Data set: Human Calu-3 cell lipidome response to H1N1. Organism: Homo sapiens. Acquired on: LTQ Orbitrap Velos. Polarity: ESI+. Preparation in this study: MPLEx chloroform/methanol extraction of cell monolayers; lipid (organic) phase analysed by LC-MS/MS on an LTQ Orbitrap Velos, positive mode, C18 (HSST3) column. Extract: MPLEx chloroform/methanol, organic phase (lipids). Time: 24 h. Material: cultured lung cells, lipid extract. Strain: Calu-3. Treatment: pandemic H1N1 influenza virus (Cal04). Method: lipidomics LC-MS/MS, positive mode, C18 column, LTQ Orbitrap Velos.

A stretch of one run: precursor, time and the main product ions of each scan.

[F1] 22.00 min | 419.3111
106.898 4%; 117.068 9%; 123.116 5%; 125.944 4%; 128.947 3%; 149.022 84%; 159.138 4%; 221.039 4%; 241.819 4%; 245.884 4%; 265.244 4%; 266.281 100%; 310.087 4%; 384.871 4%; 401.250 4%; 401.265 4%; 401.366 3%; 419.315 14%

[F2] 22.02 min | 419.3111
71.089 8%; 127.152 47%; 148.998 17%; 155.029 3%; 166.972 4%; 239.185 2%; 265.280 4%; 266.304 13%; 275.090 100%; 292.299 4%; 293.185 41%; 326.762 4%; 349.340 2%; 359.080 5%; 363.226 3%; 373.255 4%; 378.293 2%; 383.274 5%; 387.376 3%; 401.248 41%; 402.411 5%; 410.327 5%

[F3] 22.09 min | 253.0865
59.026 29%; 99.074 6%; 111.068 4%; 123.145 2%; 133.095 2%; 161.170 3%; 169.105 7%; 175.078 6%; 177.074 8%; 183.145 4%; 189.019 3%; 192.955 42%; 195.097 63%; 197.027 8%; 207.226 15%; 209.254 4%; 210.989 68%; 217.140 19%; 221.126 2%; 225.191 5%; 235.219 100%; 236.178 3%

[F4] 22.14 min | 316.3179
70.068 11%; 115.956 5%; 117.067 49%; 118.105 27%; 122.164 9%; 135.993 6%; 188.074 17%; 194.158 4%; 216.112 11%; 227.205 7%; 238.086 12%; 239.203 11%; 242.257 9%; 244.288 4%; 257.241 13%; 270.233 37%; 271.179 12%; 274.161 9%; 284.337 6%; 297.262 6%; 298.286 100%; 299.165 30%

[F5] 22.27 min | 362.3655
119.084 19%; 120.088 20%; 121.091 4%; 240.266 2%; 241.269 6%; 242.273 4%; 243.285 1%; 244.288 1%; 362.365 100%

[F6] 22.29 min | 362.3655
91.108 3%; 119.054 61%; 120.059 68%; 121.115 29%; 240.213 26%; 241.271 100%; 250.136 2%; 277.985 2%; 285.716 3%; 298.184 4%; 303.175 5%; 316.298 3%; 318.217 2%; 318.928 2%; 320.185 7%; 326.335 2%; 327.006 2%; 344.272 15%; 345.291 10%; 346.260 6%

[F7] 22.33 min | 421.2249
266.281 54%; 267.285 26%; 309.101 8%; 365.163 100%

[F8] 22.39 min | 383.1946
159.043 8%; 163.155 23%; 177.125 5%; 195.080 9%; 211.048 8%; 215.106 19%; 219.254 5%; 223.146 10%; 225.105 7%; 271.205 9%; 273.783 6%; 283.162 23%; 295.334 8%; 297.056 12%; 323.110 28%; 325.306 13%; 327.176 100%; 337.333 12%; 339.674 5%; 353.275 12%; 365.341 89%; 366.329 11%

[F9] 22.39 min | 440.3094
98.983 2%; 100.075 3%; 111.043 4%; 128.069 10%; 155.009 3%; 266.281 75%; 267.285 41%; 268.288 100%; 284.291 15%; 285.295 11%; 286.298 36%; 365.259 3%; 366.262 9%; 422.287 7%; 440.309 7%

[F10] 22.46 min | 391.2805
113.033 32%; 148.929 85%; 166.986 21%; 261.147 21%; 279.067 100%; 279.911 2%; 373.252 8%

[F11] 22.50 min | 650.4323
183.992 100%; 219.114 2%; 307.291 3%; 530.424 15%; 565.249 4%; 590.305 2%; 632.422 6%; 633.416 10%; 641.911 2%

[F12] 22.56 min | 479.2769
104.099 11%; 181.040 27%; 240.171 27%; 273.103 30%; 359.127 9%; 367.266 10%; 378.193 14%; 379.181 10%; 381.464 11%; 394.267 15%; 403.262 12%; 405.328 12%; 418.302 10%; 419.225 16%; 421.252 14%; 423.162 42%; 435.198 11%; 443.472 9%; 447.177 10%; 461.351 100%; 462.252 12%; 470.399 30%

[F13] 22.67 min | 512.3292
106.009 4%; 327.175 3%; 407.288 33%; 425.325 16%; 427.208 5%; 452.374 3%; 494.324 100%; 495.409 22%; 503.704 5%

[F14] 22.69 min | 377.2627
89.097 8%; 133.088 15%; 149.075 6%; 150.981 9%; 156.163 87%; 177.175 17%; 195.150 45%; 213.055 10%; 247.139 18%; 251.071 32%; 261.188 12%; 271.241 12%; 279.174 24%; 303.275 7%; 317.227 14%; 319.105 12%; 321.007 92%; 333.193 14%; 341.082 18%; 349.226 6%; 359.291 100%; 360.261 10%

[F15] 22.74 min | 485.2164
215.074 4%; 241.166 11%; 271.157 9%; 279.107 3%; 335.160 11%; 373.140 5%; 429.151 100%; 467.422 3%; 476.290 5%; 476.915 3%

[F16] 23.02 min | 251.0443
109.026 10%; 110.935 4%; 117.061 16%; 125.121 5%; 133.105 5%; 135.082 6%; 151.039 5%; 153.009 6%; 157.172 5%; 163.182 8%; 165.088 4%; 173.087 4%; 174.986 40%; 181.133 9%; 191.101 19%; 192.141 5%; 195.153 5%; 205.193 11%; 209.104 10%; 214.972 15%; 233.137 100%; 234.282 10%

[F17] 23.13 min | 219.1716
88.988 11%; 121.142 23%; 123.081 18%; 135.124 26%; 138.003 10%; 149.124 43%; 161.175 10%; 163.151 100%; 175.208 12%; 177.167 23%; 177.998 11%; 192.125 4%; 201.077 92%; 201.967 34%; 203.257 33%

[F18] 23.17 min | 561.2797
252.194 23%; 312.248 28%; 319.284 17%; 353.875 16%; 369.116 17%; 423.313 26%; 459.391 19%; 473.518 14%; 487.196 16%; 491.332 17%; 498.480 18%; 501.381 43%; 502.214 22%; 503.369 57%; 516.823 23%; 517.916 18%; 525.282 42%; 526.462 19%; 529.227 19%; 542.710 36%; 543.537 100%; 544.394 61%

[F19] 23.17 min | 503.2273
117.009 7%; 122.070 26%; 133.084 2%; 147.018 8%; 165.028 2%; 299.058 3%; 321.025 32%; 347.078 4%; 377.087 100%; 382.270 5%; 403.136 2%; 433.149 22%; 444.250 5%; 447.163 20%; 503.225 93%

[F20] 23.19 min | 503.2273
129.137 3%; 375.967 6%; 377.126 100%; 378.092 7%; 419.005 3%; 433.186 58%; 444.364 6%; 447.284 12%

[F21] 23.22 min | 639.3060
337.020 6%; 338.023 5%; 339.025 5%; 393.082 7%; 394.085 12%; 395.087 11%; 470.116 4%; 471.118 5%; 526.177 19%; 527.180 41%; 582.239 20%; 583.242 100%; 639.304 9%

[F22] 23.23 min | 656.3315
204.941 5%; 215.072 9%; 258.945 5%; 275.139 4%; 285.278 7%; 297.277 5%; 299.187 5%; 302.087 8%; 370.313 6%; 443.204 11%; 482.379 5%; 505.228 5%; 507.074 10%; 535.258 11%; 544.209 16%; 580.445 5%; 596.843 6%; 600.323 10%; 611.604 8%; 637.452 10%; 638.433 10%; 639.359 100%

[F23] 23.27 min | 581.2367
147.116 2%; 239.045 3%; 295.107 2%; 337.021 12%; 393.083 23%; 394.087 3%; 469.113 10%; 470.116 2%; 525.175 63%; 526.178 15%; 581.237 100%

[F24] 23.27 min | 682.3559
147.115 2%; 239.044 2%; 337.019 13%; 393.082 22%; 469.111 8%; 525.174 51%; 581.236 100%; 637.298 10%

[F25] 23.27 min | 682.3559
422.341 3%; 495.266 7%; 637.400 100%; 664.164 6%; 665.424 2%

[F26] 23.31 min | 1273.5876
469.201 3%; 525.178 16%; 581.348 45%; 637.244 100%

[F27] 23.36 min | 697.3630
95.959 2%; 98.032 2%; 132.953 2%; 195.033 2%; 337.026 2%; 376.209 3%; 393.083 11%; 525.172 31%; 581.236 100%; 637.300 19%; 659.272 6%

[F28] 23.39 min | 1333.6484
420.739 15%; 449.867 10%; 463.430 18%; 467.114 12%; 655.398 16%; 692.700 11%; 988.329 10%; 1015.553 100%; 1033.820 32%; 1106.620 20%; 1166.462 24%; 1215.496 16%; 1234.068 30%; 1240.000 15%; 1247.031 17%; 1275.351 10%; 1276.420 22%; 1279.103 24%; 1301.188 57%; 1305.839 19%; 1315.089 22%; 1324.418 13%

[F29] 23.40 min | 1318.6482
353.380 7%; 523.412 10%; 649.808 11%; 659.202 73%; 660.459 26%; 661.366 15%; 813.433 57%; 901.991 10%; 1100.255 23%; 1105.431 17%; 1118.476 12%; 1161.121 22%; 1184.776 100%; 1259.270 17%

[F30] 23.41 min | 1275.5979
337.089 4%; 469.199 5%; 470.211 3%; 525.191 12%; 526.254 16%; 527.256 5%; 581.216 21%; 582.260 35%; 583.182 15%; 637.359 51%; 638.292 100%; 639.267 66%; 1257.922 3%

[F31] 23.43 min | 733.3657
184.031 50%; 185.170 47%; 478.694 61%; 499.439 55%; 533.640 29%; 600.645 21%; 617.376 35%; 645.195 29%; 676.425 54%; 681.363 22%; 702.309 37%; 714.956 74%; 715.641 100%; 716.397 48%

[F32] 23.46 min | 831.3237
195.234 25%; 219.071 31%; 313.137 31%; 343.154 26%; 385.999 31%; 422.826 22%; 439.452 36%; 477.516 35%; 501.123 54%; 593.729 12%; 605.582 40%; 632.432 39%; 643.207 45%; 695.608 27%; 703.269 71%; 733.461 82%; 775.655 39%; 777.238 28%; 813.566 100%

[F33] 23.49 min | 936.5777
97.014 7%; 184.071 11%; 219.850 6%; 270.277 7%; 282.274 8%; 286.743 6%; 300.286 100%; 348.088 6%; 350.329 6%; 392.863 6%; 493.805 6%; 525.157 15%; 526.154 7%; 581.209 7%; 609.110 7%; 629.429 6%; 687.445 6%; 711.495 7%; 715.430 7%; 718.325 7%; 858.109 6%; 934.262 6%

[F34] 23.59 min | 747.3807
184.065 100%; 185.116 28%; 186.189 6%; 293.200 9%; 371.869 4%; 463.339 6%; 465.315 11%; 499.406 3%; 507.386 4%; 567.465 6%; 592.227 5%; 659.309 12%; 660.144 18%; 661.456 13%; 662.554 11%; 677.056 6%; 689.495 5%; 703.390 6%; 720.487 4%; 726.424 43%; 729.504 11%; 730.729 7%

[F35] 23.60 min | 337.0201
83.049 35%; 141.067 31%; 151.082 10%; 157.089 2%; 159.154 25%; 159.886 2%; 162.949 49%; 175.076 22%; 176.147 1%; 181.081 11%; 187.050 4%; 221.097 13%; 227.079 23%; 236.924 2%; 239.164 35%; 255.086 22%; 257.114 12%; 267.083 2%; 307.026 9%; 319.091 1%; 337.023 100%

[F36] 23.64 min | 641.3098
259.949 2%; 339.026 5%; 340.029 4%; 371.754 2%; 394.087 3%; 395.086 7%; 396.088 10%; 397.089 6%; 472.127 3%; 473.121 4%; 525.156 4%; 527.180 8%; 528.182 20%; 529.184 38%; 584.243 32%; 585.247 100%; 641.305 10%

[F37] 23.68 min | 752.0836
171.168 17%; 204.863 4%; 430.063 6%; 477.446 12%; 515.290 6%; 593.908 10%; 623.391 17%; 637.351 24%; 639.685 12%; 654.555 17%; 687.254 6%; 691.446 14%; 693.209 39%; 697.186 85%; 708.677 18%; 709.580 13%; 710.433 5%; 718.514 8%; 722.510 6%; 726.582 6%; 732.232 13%; 735.361 100%

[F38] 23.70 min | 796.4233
217.047 86%; 296.045 41%; 302.953 52%; 392.270 65%; 456.895 58%; 540.998 40%; 554.232 92%; 561.334 31%; 589.524 40%; 659.310 100%; 673.731 90%; 681.316 29%; 699.906 25%; 701.613 20%; 711.481 74%; 712.362 44%; 716.298 53%; 760.249 88%; 768.482 67%

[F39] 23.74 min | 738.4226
183.856 17%; 298.011 22%; 356.360 15%; 419.669 28%; 493.953 15%; 514.255 15%; 518.978 21%; 531.223 23%; 534.513 17%; 548.238 74%; 659.618 19%; 664.261 14%; 677.398 17%; 682.185 44%; 693.467 14%; 695.189 18%; 697.149 14%; 702.287 21%; 716.904 16%; 719.593 39%; 720.437 100%; 721.383 22%

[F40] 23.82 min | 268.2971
135.025 4%; 168.050 7%; 170.173 4%; 177.108 2%; 180.111 6%; 181.824 5%; 183.234 4%; 193.225 6%; 208.228 6%; 209.151 6%; 223.205 29%; 226.178 6%; 232.186 22%; 233.291 18%; 236.289 4%; 240.261 13%; 250.237 100%; 251.193 57%; 252.301 10%

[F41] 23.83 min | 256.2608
112.121 5%; 137.133 6%; 138.097 6%; 140.078 4%; 141.094 10%; 146.122 6%; 175.039 5%; 186.202 29%; 197.241 6%; 198.117 5%; 199.256 7%; 203.014 4%; 210.190 8%; 214.166 16%; 214.942 6%; 221.231 4%; 224.158 4%; 238.258 100%; 239.099 87%

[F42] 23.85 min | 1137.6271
310.755 12%; 483.207 18%; 546.951 14%; 551.276 29%; 600.718 23%; 629.291 16%; 737.610 13%; 763.379 14%; 775.443 49%; 803.998 14%; 808.726 11%; 915.154 44%; 947.490 36%; 994.335 40%; 1050.721 78%; 1057.864 57%; 1079.485 50%; 1095.536 100%; 1107.008 51%; 1119.650 87%

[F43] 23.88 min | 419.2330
117.036 22%; 127.089 2%; 181.035 2%; 193.030 16%; 219.089 6%; 221.050 46%; 275.051 3%; 297.095 100%; 323.224 3%; 341.214 2%; 401.188 5%

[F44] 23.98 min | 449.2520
109.104 8%; 175.149 7%; 179.012 9%; 239.180 7%; 293.153 8%; 329.321 12%; 333.182 8%; 346.252 20%; 361.274 9%; 371.296 7%; 389.336 31%; 390.195 7%; 391.272 15%; 393.178 65%; 405.037 29%; 405.871 13%; 407.315 7%; 413.288 8%; 431.317 100%; 432.455 21%; 440.500 22%; 443.268 7%

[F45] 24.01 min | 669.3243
181.024 17%; 189.029 3%; 227.044 3%; 245.091 8%; 283.106 12%; 313.116 31%; 339.169 3%; 353.184 2%; 369.179 100%; 383.194 3%; 501.136 4%; 557.199 52%; 613.261 90%; 669.323 42%

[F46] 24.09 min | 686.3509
222.025 5%; 341.075 7%; 341.929 7%; 343.102 12%; 355.153 12%; 357.009 8%; 429.037 22%; 430.113 22%; 431.035 72%; 457.341 5%; 459.311 5%; 468.373 5%; 524.355 5%; 546.348 14%; 598.415 5%; 601.286 7%; 625.636 7%; 627.493 8%; 651.510 5%; 668.558 24%; 669.432 100%; 670.398 4%

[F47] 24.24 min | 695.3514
184.102 23%; 245.149 9%; 312.777 11%; 340.228 9%; 355.283 9%; 362.873 11%; 439.057 12%; 546.541 19%; 547.425 18%; 553.250 10%; 597.572 20%; 605.610 9%; 610.272 62%; 635.283 100%; 636.422 20%; 637.587 18%; 639.474 10%; 651.597 23%; 659.501 16%; 677.351 63%; 678.320 9%; 686.816 21%

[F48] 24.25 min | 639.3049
337.019 3%; 338.024 3%; 339.025 2%; 393.082 4%; 394.085 9%; 395.087 7%; 470.116 2%; 471.119 3%; 525.174 2%; 526.177 16%; 527.179 32%; 582.238 21%; 583.241 100%; 639.304 15%

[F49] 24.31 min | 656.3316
306.030 4%; 383.281 7%; 384.263 3%; 390.026 5%; 400.229 40%; 443.315 11%; 468.349 8%; 469.424 8%; 482.531 8%; 483.457 9%; 593.213 4%; 596.247 7%; 597.384 15%; 598.996 3%; 600.214 22%; 603.324 5%; 613.701 6%; 620.491 4%; 634.519 5%; 638.523 93%; 639.500 100%; 640.273 6%

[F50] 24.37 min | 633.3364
265.242 29%; 269.059 18%; 289.208 18%; 293.263 61%; 301.242 32%; 353.262 52%; 444.271 19%; 445.428 18%; 508.244 21%; 513.483 24%; 514.330 17%; 519.510 19%; 546.307 56%; 548.191 100%; 559.595 36%; 571.496 49%; 572.781 35%; 573.465 87%; 574.728 43%; 600.794 19%; 610.934 22%; 615.384 80%

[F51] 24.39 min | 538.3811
183.987 100%; 281.188 2%; 283.076 3%; 452.932 2%; 505.089 11%; 520.259 7%; 521.141 31%; 521.918 2%; 529.757 4%

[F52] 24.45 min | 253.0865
59.051 29%; 97.017 5%; 111.117 3%; 133.137 3%; 137.131 5%; 139.142 3%; 141.176 4%; 147.050 3%; 151.185 3%; 169.097 7%; 174.995 7%; 177.061 10%; 192.917 40%; 195.030 82%; 197.137 3%; 207.205 7%; 209.054 3%; 211.061 61%; 217.143 13%; 221.120 3%; 225.133 4%; 235.067 100%

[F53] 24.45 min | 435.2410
98.983 100%; 124.998 3%; 183.039 3%; 184.071 3%; 208.951 7%; 210.948 22%; 212.944 7%; 229.000 4%; 281.300 7%; 322.914 3%; 323.116 2%; 353.321 2%; 379.178 33%

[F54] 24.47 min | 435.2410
208.894 5%; 210.961 9%; 212.972 4%; 228.936 5%; 281.330 4%; 305.047 2%; 320.953 32%; 322.910 100%; 324.167 3%; 324.921 27%; 353.380 2%; 375.229 3%; 379.203 37%; 393.287 3%; 399.346 3%; 417.398 9%

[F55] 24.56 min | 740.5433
309.252 39%; 353.236 4%; 635.442 3%; 656.337 3%; 659.380 3%; 679.393 2%; 681.555 9%; 682.472 3%; 704.164 3%; 705.284 2%; 722.586 12%; 723.531 100%; 724.233 6%

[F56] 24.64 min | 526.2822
104.106 4%; 167.978 21%; 184.071 14%; 185.075 5%; 186.075 3%; 465.229 87%; 469.111 2%; 470.115 11%; 483.240 3%; 526.282 100%

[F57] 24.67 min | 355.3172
103.063 7%; 109.081 100%; 127.012 52%; 187.041 4%; 189.213 7%; 199.101 5%; 217.137 5%; 243.210 5%; 245.179 6%; 255.136 15%; 267.050 27%; 273.218 4%; 281.180 7%; 284.979 6%; 289.280 4%; 295.156 93%; 296.180 13%; 299.177 6%; 311.228 4%; 313.222 5%; 337.242 96%; 338.309 41%

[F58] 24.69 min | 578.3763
184.028 100%; 301.220 3%; 347.170 2%; 360.225 18%; 517.328 2%; 520.474 3%; 543.432 2%; 547.495 2%; 560.451 10%; 561.402 9%; 569.776 3%; 570.426 2%

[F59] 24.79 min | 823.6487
459.270 15%; 527.285 15%; 554.516 14%; 567.289 45%; 633.385 15%; 693.375 17%; 694.615 17%; 696.645 15%; 725.804 34%; 731.976 57%; 736.538 15%; 760.942 27%; 762.252 17%; 763.475 40%; 764.490 100%; 767.714 40%; 780.193 38%; 780.865 13%; 788.627 22%; 796.294 20%; 805.499 48%; 806.754 17%

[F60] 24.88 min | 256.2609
59.029 2%; 137.124 3%; 138.018 4%; 139.160 10%; 142.100 2%; 146.053 5%; 183.191 6%; 184.162 4%; 191.113 3%; 193.161 4%; 196.151 8%; 198.159 7%; 199.221 12%; 203.246 2%; 210.216 13%; 220.172 31%; 221.169 5%; 227.220 5%; 238.217 100%; 239.200 81%

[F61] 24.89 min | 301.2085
143.146 4%; 173.843 5%; 177.152 5%; 179.157 2%; 187.015 6%; 205.080 2%; 241.225 15%; 243.172 11%; 255.152 24%; 255.799 3%; 260.011 3%; 265.322 4%; 269.317 5%; 271.231 16%; 273.339 14%; 283.211 100%; 284.193 2%; 287.238 4%; 292.116 12%

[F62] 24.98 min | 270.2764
137.112 3%; 138.063 2%; 163.207 2%; 165.113 2%; 166.058 2%; 177.195 4%; 192.202 7%; 194.149 2%; 206.180 3%; 207.118 10%; 210.103 7%; 212.163 7%; 213.209 3%; 216.196 3%; 224.226 6%; 228.148 8%; 229.213 4%; 234.162 11%; 235.089 13%; 252.155 100%; 253.223 48%; 270.277 67%

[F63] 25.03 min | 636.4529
184.025 100%; 184.925 2%; 576.553 3%; 579.434 3%; 580.242 15%; 581.287 56%; 618.592 7%; 619.478 4%; 627.663 2%
